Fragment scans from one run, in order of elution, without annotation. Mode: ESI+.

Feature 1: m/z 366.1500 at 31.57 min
peak_mz	rel_int
112.0399	33
130.0652	4
138.0559	3
190.0737	3
191.0814	8
210.0789	22
219.0766	14
249.0873	13
255.1124	21
290.0913	7
305.1171	22
306.1240	8
318.1241	100
334.1184	4

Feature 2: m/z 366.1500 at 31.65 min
peak_mz	rel_int
70.0238	5
112.0398	41
210.0789	12
219.0763	8
249.0875	20
255.1132	22
262.0971	6
290.0928	8
305.1161	23
318.1237	100

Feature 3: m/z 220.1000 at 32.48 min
peak_mz	rel_int
69.0344	6
122.0603	2
136.0399	3
150.0553	7
160.0396	2
178.0500	37
196.0606	100
220.0968	80

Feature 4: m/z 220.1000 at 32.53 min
peak_mz	rel_int
69.0345	2
122.0601	2
150.0548	6
160.0392	3
164.0699	2
178.0501	35
192.1023	3
196.0607	99
220.0968	100

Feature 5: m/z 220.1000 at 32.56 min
peak_mz	rel_int
69.0342	5
136.0403	2
150.0548	3
160.0392	7
178.0500	40
196.0606	100
220.0968	88

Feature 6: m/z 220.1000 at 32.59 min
peak_mz	rel_int
69.0347	7
122.0607	2
160.0400	8
172.9534	2
178.0499	36
196.0606	100
220.0968	82

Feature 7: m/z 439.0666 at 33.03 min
peak_mz	rel_int
74.0070	3
120.9956	2
151.9839	8
162.0220	100
218.0456	6
230.0451	11
244.0607	3
245.0683	14
276.0325	71
278.0485	37
308.0050	3
310.0202	7
334.0201	3
397.0522	16

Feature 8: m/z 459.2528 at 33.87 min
peak_mz	rel_int
136.1089	4
149.0750	4
161.0714	6
166.1251	5
177.0659	100
178.0741	24
187.0502	15
195.0569	4
201.0649	7
237.0869	59
368.6971	4
441.2425	23
444.4825	5
459.2551	8

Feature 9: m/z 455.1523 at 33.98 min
peak_mz	rel_int
69.0347	29
88.0402	8
120.0119	49
150.0374	100
152.0534	17
176.0529	43
204.0479	34
218.0637	44
220.0798	10
221.0761	9
240.1319	5
268.0503	10
351.1019	7
424.4528	5

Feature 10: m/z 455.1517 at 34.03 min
peak_mz	rel_int
69.0344	26
120.0119	39
148.0603	6
150.0375	100
152.0539	16
176.0537	28
203.0643	7
204.0484	28
207.7938	5
218.0640	49
220.0794	11
221.0731	5
268.0486	10
351.0982	6

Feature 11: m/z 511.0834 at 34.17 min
peak_mz	rel_int
68.0505	100
356.0245	3
366.0065	8
380.0221	11
384.0178	3
423.0644	8
511.0810	47

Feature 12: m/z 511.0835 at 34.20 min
peak_mz	rel_int
68.0505	100
366.0078	4
380.0239	13
384.0185	6
423.0656	6
511.0814	45

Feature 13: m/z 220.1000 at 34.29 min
peak_mz	rel_int
69.0344	5
122.0604	2
136.0397	4
150.0552	5
178.0500	37
196.0605	100
220.0970	87

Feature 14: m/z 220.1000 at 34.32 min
peak_mz	rel_int
69.0348	5
122.0608	2
150.0553	2
178.0500	38
196.0606	100
220.0981	91

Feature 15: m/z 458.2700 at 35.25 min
peak_mz	rel_int
97.0565	5
103.9670	6
175.0871	39
177.0663	34
178.0471	5
204.0770	5
219.0765	11
370.1478	43
408.2288	19
426.2397	21
440.1912	100
440.2523	10
442.6742	5
458.2642	31

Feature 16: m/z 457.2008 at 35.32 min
peak_mz	rel_int
69.0346	4
130.9997	2
175.0866	3
212.7934	2
237.0876	4
369.1441	58
371.1620	5
375.7322	3
381.1430	8
387.1550	10
439.1868	100
457.1974	17

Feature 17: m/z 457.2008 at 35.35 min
peak_mz	rel_int
69.0345	9
145.1084	3
237.0874	3
299.1021	4
311.1026	3
324.0152	2
369.1445	47
371.1598	3
381.1452	3
387.1537	8
439.1870	100
457.1970	12

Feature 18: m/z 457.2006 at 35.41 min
peak_mz	rel_int
61.0118	4
69.0344	4
131.9225	4
141.9726	4
204.0776	4
347.1954	4
369.1444	53
381.1423	6
387.1541	17
439.1852	100
457.1941	9

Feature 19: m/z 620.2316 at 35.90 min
peak_mz	rel_int
69.0344	23
76.0224	40
118.0326	70
144.0479	24
146.0271	41
162.0589	9
190.0531	14
204.0693	28
204.1007	11
301.1186	14
313.1185	21
371.1602	100
421.1767	8
439.1871	20

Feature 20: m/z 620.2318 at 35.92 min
peak_mz	rel_int
69.0345	24
76.0225	46
118.0325	76
144.0479	33
146.0273	47
162.0586	10
190.0538	19
204.0692	38
204.1019	9
301.1186	13
313.1187	23
371.1600	100
421.1754	10
439.1882	25

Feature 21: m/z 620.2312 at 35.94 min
peak_mz	rel_int
69.0345	21
76.0225	36
118.0325	63
144.0480	21
146.0272	46
162.0587	9
186.0587	11
190.0531	14
204.0694	27
204.1005	9
301.1183	12
313.1182	24
371.1600	100
439.1871	18

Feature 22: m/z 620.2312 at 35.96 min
peak_mz	rel_int
69.0344	22
76.0224	35
118.0325	73
144.0480	25
146.0271	47
162.0582	10
190.0529	14
204.0691	30
204.1004	9
301.1190	8
313.1178	27
371.1601	100
421.1744	11
439.1875	27

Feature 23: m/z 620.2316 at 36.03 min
peak_mz	rel_int
69.0344	28
76.0224	34
118.0325	61
144.0479	22
146.0272	40
162.0581	9
190.0534	13
204.0692	27
204.1015	15
301.1181	12
313.1183	24
371.1599	100
421.1747	10
439.1865	31

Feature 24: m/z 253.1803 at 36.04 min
peak_mz	rel_int
55.0553	11
81.0707	10
83.0863	47
95.0862	19
105.0704	20
107.0862	12
111.0809	33
123.0807	61
133.1014	17
151.0755	44
199.1478	17
217.1584	19
235.1691	44
253.1775	100

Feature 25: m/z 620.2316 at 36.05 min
peak_mz	rel_int
69.0345	25
76.0224	32
118.0325	62
144.0479	26
146.0271	44
190.0533	11
204.0693	22
204.1016	17
301.1192	11
313.1182	24
369.1454	9
371.1601	100
421.1761	12
439.1870	32

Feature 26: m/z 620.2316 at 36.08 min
peak_mz	rel_int
69.0345	27
76.0225	33
118.0325	65
144.0479	24
146.0272	41
190.0536	11
204.0694	26
204.1016	15
301.1187	12
313.1182	20
369.1447	10
371.1601	100
421.1774	11
439.1873	38

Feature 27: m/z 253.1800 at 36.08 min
peak_mz	rel_int
81.0706	5
83.0864	18
95.0862	8
105.0704	10
107.0860	9
111.0810	12
123.0808	26
133.1014	10
151.0755	23
175.1480	6
199.1492	8
217.1595	11
235.1692	25
253.1775	100

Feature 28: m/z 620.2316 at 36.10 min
peak_mz	rel_int
69.0345	28
76.0225	31
118.0325	61
144.0480	25
146.0272	43
190.0532	14
204.0693	21
204.1016	15
301.1173	11
313.1179	22
369.1425	8
371.1601	100
421.1760	16
439.1873	42

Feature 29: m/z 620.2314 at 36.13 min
peak_mz	rel_int
69.0344	24
76.0224	32
118.0325	56
144.0479	25
146.0270	41
190.0532	9
204.0696	20
204.1016	17
301.1188	9
313.1177	21
369.1443	9
371.1599	100
421.1753	14
439.1865	36

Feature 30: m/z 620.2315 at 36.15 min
peak_mz	rel_int
69.0344	29
76.0225	32
118.0325	58
144.0480	21
146.0272	37
186.0584	10
204.0692	19
204.1016	15
301.1187	12
313.1181	20
369.1447	12
371.1600	100
421.1747	11
439.1870	40

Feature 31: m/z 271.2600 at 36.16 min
peak_mz	rel_int
57.0710	5
69.0709	2
71.0865	3
83.0863	3
103.0760	3
211.0866	26
229.0973	41
239.0814	6
253.0967	2
257.0920	100
271.2632	10

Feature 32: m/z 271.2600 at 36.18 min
peak_mz	rel_int
57.0709	4
71.0865	2
103.0760	3
211.0866	25
229.0973	42
239.0813	6
253.0975	2
257.0920	100
271.2632	8

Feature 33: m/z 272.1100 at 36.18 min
peak_mz	rel_int
198.1129	3
211.0863	3
212.0900	23
229.0969	5
230.1006	36
240.0847	4
257.0922	7
258.0954	100
272.1110	25

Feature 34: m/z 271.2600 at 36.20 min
peak_mz	rel_int
57.0710	3
211.0865	26
229.0972	41
239.0814	6
253.0973	2
257.0919	100
271.2629	5

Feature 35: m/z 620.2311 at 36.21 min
peak_mz	rel_int
69.0345	29
76.0224	28
118.0324	57
144.0483	19
146.0273	44
186.0584	8
190.0532	7
204.0695	20
204.1023	9
301.1189	8
313.1188	25
371.1599	100
421.1768	9
439.1864	46

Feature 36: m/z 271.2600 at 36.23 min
peak_mz	rel_int
57.0709	2
211.0866	26
229.0973	42
239.0813	6
253.0974	2
257.0920	100
271.2631	4

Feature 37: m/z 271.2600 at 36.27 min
peak_mz	rel_int
211.0866	25
229.0973	42
239.0813	6
253.0977	2
257.0921	100
271.2628	3

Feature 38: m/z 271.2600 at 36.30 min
peak_mz	rel_int
211.0866	26
229.0973	41
239.0813	7
253.0972	2
257.0920	100
271.2628	3

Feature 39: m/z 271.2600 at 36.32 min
peak_mz	rel_int
211.0866	25
229.0973	41
239.0814	6
253.0975	2
257.0920	100
271.2631	3

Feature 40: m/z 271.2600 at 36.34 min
peak_mz	rel_int
211.0866	26
229.0973	42
239.0815	6
253.0973	2
257.0920	100
271.2627	3

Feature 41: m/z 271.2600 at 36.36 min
peak_mz	rel_int
211.0866	26
229.0973	42
239.0815	6
253.0973	3
257.0920	100
271.2628	3

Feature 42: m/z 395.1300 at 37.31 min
peak_mz	rel_int
69.0345	10
150.0373	18
176.0529	11
204.0473	5
208.0280	6
221.0748	4
284.2013	9
323.2480	5
333.2324	6
334.2165	24
349.2272	85
351.2430	100
367.2385	6
377.2218	12

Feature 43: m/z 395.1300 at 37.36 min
peak_mz	rel_int
69.0345	10
150.0373	18
176.0532	10
204.0479	5
208.0272	5
220.0785	5
284.2013	9
323.2476	6
333.2330	6
334.2166	25
349.2273	81
351.2430	100
367.2375	6
377.2220	13

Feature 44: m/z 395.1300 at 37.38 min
peak_mz	rel_int
69.0345	10
150.0374	14
176.0531	9
204.0480	5
208.0278	5
218.0636	4
284.2014	11
323.2482	6
333.2325	6
334.2164	27
349.2274	86
351.2431	100
367.2383	7
377.2229	14

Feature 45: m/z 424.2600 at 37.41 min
peak_mz	rel_int
85.0292	6
95.0863	2
135.1171	4
141.0912	12
147.1172	2
155.1066	11
157.0862	7
169.1226	3
171.1015	12
173.1326	2
185.1173	5
209.1537	75
227.1643	100
245.1750	11

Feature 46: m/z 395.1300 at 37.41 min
peak_mz	rel_int
69.0345	8
150.0374	11
176.0531	8
204.0479	4
208.0278	3
284.2010	9
306.2216	3
323.2491	4
333.2318	5
334.2166	23
349.2274	80
351.2432	100
367.2388	6
377.2221	13

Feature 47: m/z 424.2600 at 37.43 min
peak_mz	rel_int
85.0292	5
135.1174	4
141.0912	15
155.1068	11
157.0859	8
169.1228	6
171.1017	18
173.1328	5
185.1177	4
191.1425	2
209.1537	76
227.1642	100
245.1750	10

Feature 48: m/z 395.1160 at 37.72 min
peak_mz	rel_int
69.0345	56
150.0373	29
176.0532	17
196.0251	100
204.0477	10
208.0276	9
218.0636	11
221.0742	8
233.0873	13
234.0945	11
250.0355	36
264.0511	9
266.0667	10
267.0624	8

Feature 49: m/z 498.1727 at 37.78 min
peak_mz	rel_int
59.0143	4
77.0688	3
98.1122	4
148.0424	4
265.1331	7
267.1127	100
287.2777	4
293.0927	6
335.1390	81
347.1218	6
358.6638	3
367.1097	26
375.1152	48
420.7799	4

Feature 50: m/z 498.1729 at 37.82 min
peak_mz	rel_int
179.1466	4
265.0968	5
265.1333	7
267.1129	97
293.0922	8
326.1653	4
335.1393	100
347.1218	5
367.1102	27
375.1168	29
392.1398	6
423.0482	4
459.4942	4

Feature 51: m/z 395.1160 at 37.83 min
peak_mz	rel_int
69.0345	49
150.0373	24
165.0610	7
176.0532	13
196.0251	100
204.0478	7
208.0275	8
218.0637	9
233.0872	13
234.0946	12
250.0355	34
264.0516	9
266.0667	11
267.0619	8

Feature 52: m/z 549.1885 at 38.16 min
peak_mz	rel_int
69.0345	30
76.0224	17
118.0324	30
144.0478	10
146.0271	26
146.0603	6
152.0536	6
162.0584	5
199.0537	100
204.0687	9
220.0791	93
289.8607	4
318.1266	47
386.1556	6

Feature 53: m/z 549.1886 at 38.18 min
peak_mz	rel_int
69.0345	38
76.0225	19
118.0326	34
144.0481	8
146.0272	11
146.0605	6
152.0533	10
162.0584	7
186.0585	5
199.0536	100
204.0701	9
220.0794	87
318.1277	44
386.1546	6

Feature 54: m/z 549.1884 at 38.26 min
peak_mz	rel_int
69.0346	29
76.0225	28
118.0325	30
144.0479	9
146.0274	15
152.0535	16
199.0535	100
204.0691	8
220.0792	76
318.1279	40
378.7157	7
432.9433	8
502.0954	7

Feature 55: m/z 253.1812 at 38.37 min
peak_mz	rel_int
71.0501	100
99.0809	11
107.0865	12
109.0651	10
131.0858	60
137.0600	21
147.1170	26
149.0963	37
165.1273	41
175.1485	12
199.1488	26
217.1590	42
235.1689	50
253.1781	91

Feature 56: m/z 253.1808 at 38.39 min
peak_mz	rel_int
71.0501	100
95.0864	11
107.0866	24
121.1017	13
131.0858	55
137.0600	23
147.1172	26
149.0962	46
165.1282	33
175.1487	11
199.1485	27
217.1593	44
235.1694	38
253.1773	89

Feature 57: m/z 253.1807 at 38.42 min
peak_mz	rel_int
71.0501	69
109.0655	8
121.1018	9
123.0806	9
131.0863	34
137.0600	25
147.1169	32
149.0966	32
165.1278	25
175.1480	17
199.1489	17
217.1584	36
235.1688	36
253.1778	100

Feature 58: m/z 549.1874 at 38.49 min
peak_mz	rel_int
69.0345	35
76.0227	11
118.0325	37
146.0278	22
152.0533	6
199.0538	97
204.0695	9
220.0794	100
318.1275	43
386.1550	9
487.5701	6

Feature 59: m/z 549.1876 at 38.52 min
peak_mz	rel_int
69.0346	25
76.0225	23
117.0420	4
118.0328	32
144.0483	7
146.0276	17
152.0526	10
199.0538	74
204.0702	9
220.0790	100
252.0526	4
299.0629	5
318.1279	33
386.1530	9

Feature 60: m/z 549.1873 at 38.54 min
peak_mz	rel_int
69.0344	32
76.0223	25
118.0327	31
144.0481	9
146.0271	20
152.0527	8
178.9755	5
190.0526	8
199.0536	100
204.0694	5
220.0791	95
318.1266	39
371.1724	6
386.1520	8

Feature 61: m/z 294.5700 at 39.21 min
peak_mz	rel_int
50.0057	4
101.0604	31
276.1597	100

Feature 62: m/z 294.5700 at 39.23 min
peak_mz	rel_int
101.0605	28
214.0579	5
268.0726	5
276.1599	100

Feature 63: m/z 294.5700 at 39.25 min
peak_mz	rel_int
84.8911	5
101.0604	45
158.0226	6
276.1597	100
289.8738	6

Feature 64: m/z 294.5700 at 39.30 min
peak_mz	rel_int
55.9824	6
101.0602	50
108.0761	8
131.0496	35
187.8754	8
242.8493	9
276.1595	100
288.1044	8

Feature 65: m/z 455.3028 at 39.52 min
peak_mz	rel_int
70.0660	3
182.0311	2
196.2066	12
204.1133	57
224.2006	33
232.1082	100
352.3831	2
427.3071	4
437.2986	2
455.3026	86

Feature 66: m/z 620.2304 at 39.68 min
peak_mz	rel_int
69.0347	22
76.0227	29
118.0325	74
144.0485	27
146.0271	50
190.0544	9
204.0700	30
204.1021	9
301.1185	21
313.1195	28
371.1604	100
421.1761	6
439.1895	20
457.1962	9

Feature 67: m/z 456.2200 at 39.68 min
peak_mz	rel_int
135.0558	4
162.0674	5
204.1133	5
232.1092	11
233.1132	5
350.1514	13
364.1652	11
378.1812	6
392.1986	12
402.1842	4
406.2130	5
410.2099	13
420.1907	60
438.2016	100

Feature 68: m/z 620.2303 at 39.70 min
peak_mz	rel_int
69.0345	20
76.0224	36
118.0325	71
144.0479	28
146.0275	46
162.0582	6
168.0477	7
190.0543	13
204.0692	34
204.1022	6
313.1176	28
326.1380	5
371.1606	100
439.1871	16

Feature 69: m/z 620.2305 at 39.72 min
peak_mz	rel_int
69.0345	26
76.0224	34
118.0325	59
144.0482	22
146.0271	43
162.0578	10
190.0539	11
204.0690	25
204.1027	11
301.1189	12
313.1186	24
371.1599	100
439.1879	17
457.1967	11

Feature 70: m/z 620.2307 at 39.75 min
peak_mz	rel_int
69.0345	29
76.0224	34
118.0325	60
144.0479	25
146.0272	40
186.0582	10
190.0532	14
204.0690	23
301.1184	13
313.1181	28
371.1597	100
389.1702	5
421.1718	8
439.1889	21

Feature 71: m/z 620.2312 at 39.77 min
peak_mz	rel_int
69.0345	20
76.0225	30
118.0326	59
144.0479	28
146.0273	36
162.0589	8
186.0581	4
190.0544	13
204.0694	30
301.1182	9
313.1183	25
371.1600	100
439.1869	16
457.1964	8

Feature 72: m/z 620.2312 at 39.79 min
peak_mz	rel_int
69.0345	21
76.0224	30
118.0325	58
144.0478	24
146.0271	44
162.0585	10
190.0538	12
204.0695	28
204.1020	11
301.1179	14
313.1180	23
371.1596	100
439.1876	21
457.1971	9

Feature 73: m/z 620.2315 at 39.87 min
peak_mz	rel_int
69.0344	26
76.0224	28
118.0325	55
144.0480	20
146.0270	36
186.0587	9
190.0542	9
204.0694	26
204.1024	12
313.1189	18
326.1390	9
371.1601	100
439.1871	28
457.1960	14

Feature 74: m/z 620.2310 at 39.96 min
peak_mz	rel_int
69.0345	32
76.0224	29
118.0326	52
144.0481	20
146.0271	37
190.0541	12
204.0691	20
204.1013	18
313.1170	18
369.1452	9
371.1599	100
421.1767	16
439.1885	37
457.1982	23

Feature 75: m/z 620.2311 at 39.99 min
peak_mz	rel_int
69.0345	29
76.0224	28
118.0325	53
144.0475	22
146.0273	50
190.0538	7
204.0706	24
301.1187	7
313.1169	23
369.1436	13
371.1599	100
421.1789	17
439.1862	39
457.1959	13

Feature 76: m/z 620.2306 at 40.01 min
peak_mz	rel_int
69.0345	37
76.0224	21
118.0325	49
144.0477	10
146.0276	42
190.0533	9
204.0693	33
204.1023	10
313.1192	22
326.1384	7
371.1595	100
421.1732	8
439.1875	35
457.1970	10

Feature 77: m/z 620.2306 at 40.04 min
peak_mz	rel_int
69.0344	25
76.0225	23
118.0327	53
144.0479	12
146.0277	46
163.1395	6
204.0693	27
204.1025	8
313.1169	14
371.1600	100
439.1878	37
457.2012	21
485.7774	7
601.7188	7

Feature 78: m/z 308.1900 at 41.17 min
peak_mz	rel_int
66.0645	3
69.0344	100
86.0969	4
150.0374	69
187.0994	13
220.9059	7
235.1668	5
261.2553	3
290.1726	73

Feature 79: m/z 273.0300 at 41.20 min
peak_mz	rel_int
129.9960	28
144.0446	100
273.0327	13

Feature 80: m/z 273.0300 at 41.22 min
peak_mz	rel_int
129.9960	26
144.0446	100
273.0328	13

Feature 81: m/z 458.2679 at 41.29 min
peak_mz	rel_int
123.0556	100
124.0639	4
177.0659	11
290.2114	94
290.2440	4
308.2218	68
315.8785	3
318.2053	18
408.2274	4
426.2338	3
426.7269	3
427.9010	3
440.2526	11

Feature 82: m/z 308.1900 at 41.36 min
peak_mz	rel_int
69.0343	22
86.0972	5
140.0049	3
150.0372	4
210.1105	4
220.9060	7
235.1669	87
235.1893	6
249.1466	5
263.1630	6
279.0764	4
290.1726	100

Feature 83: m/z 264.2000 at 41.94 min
peak_mz	rel_int
96.0452	4
110.0604	15
150.0378	4
151.0406	4
161.1318	5
177.0549	6
204.0495	7
204.0673	10
205.0513	58
221.0741	4
222.0773	35
222.1859	12
236.2009	100
246.1851	76

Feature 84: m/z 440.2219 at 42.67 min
peak_mz	rel_int
175.0874	3
177.0665	3
227.0811	6
257.1505	1
292.1454	1
307.1662	1
310.1555	1
332.1866	1
338.1497	20
394.2518	1
399.1306	5
408.2265	7
422.2478	29
440.2180	100

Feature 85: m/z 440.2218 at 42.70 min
peak_mz	rel_int
161.0713	1
175.0869	2
177.0661	1
227.0816	10
257.1533	1
307.1682	1
310.1559	3
332.1857	2
338.1501	19
399.1301	3
404.2372	1
408.2262	6
422.2482	30
440.2182	100

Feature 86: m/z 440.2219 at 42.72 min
peak_mz	rel_int
175.0864	1
219.0769	1
227.0816	8
257.1540	1
292.1433	1
307.1678	2
310.1546	1
316.1903	1
332.1850	3
338.1500	22
390.2155	1
408.2284	8
422.2479	34
440.2179	100

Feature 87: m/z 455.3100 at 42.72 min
peak_mz	rel_int
133.8889	2
190.0973	3
196.2061	5
204.1131	51
224.2010	33
232.1082	100
336.3634	2
427.3086	4
437.2614	5

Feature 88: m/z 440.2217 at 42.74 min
peak_mz	rel_int
175.0869	1
177.0658	1
219.0761	1
227.0813	9
257.1525	1
307.1677	1
310.1552	1
332.1865	2
338.1504	20
394.2472	1
404.2348	1
408.2285	8
422.2470	35
440.2179	100

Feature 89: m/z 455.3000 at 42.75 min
peak_mz	rel_int
196.2065	5
204.1132	51
224.2013	34
232.1082	100
250.1226	2
335.8786	2
367.7252	2
427.3073	3
455.3039	62

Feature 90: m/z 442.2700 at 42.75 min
peak_mz	rel_int
175.0870	15
177.0665	32
213.0652	6
219.0762	10
247.1703	7
283.1452	8
318.2028	8
334.2006	15
410.2444	100
424.2540	38

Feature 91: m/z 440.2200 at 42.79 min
peak_mz	rel_int
175.0866	3
177.0661	2
227.0818	10
307.1683	1
310.1542	4
324.1332	2
332.1844	3
338.1497	33
394.2515	1
397.2129	2
404.2350	2
408.2270	9
422.2458	56
440.2180	100

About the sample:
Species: Streptomyces coelicolor
MS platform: Diones UltiMate 3000
Preparation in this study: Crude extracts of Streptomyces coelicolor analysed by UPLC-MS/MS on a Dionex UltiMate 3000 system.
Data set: Streptomyces data August 2019
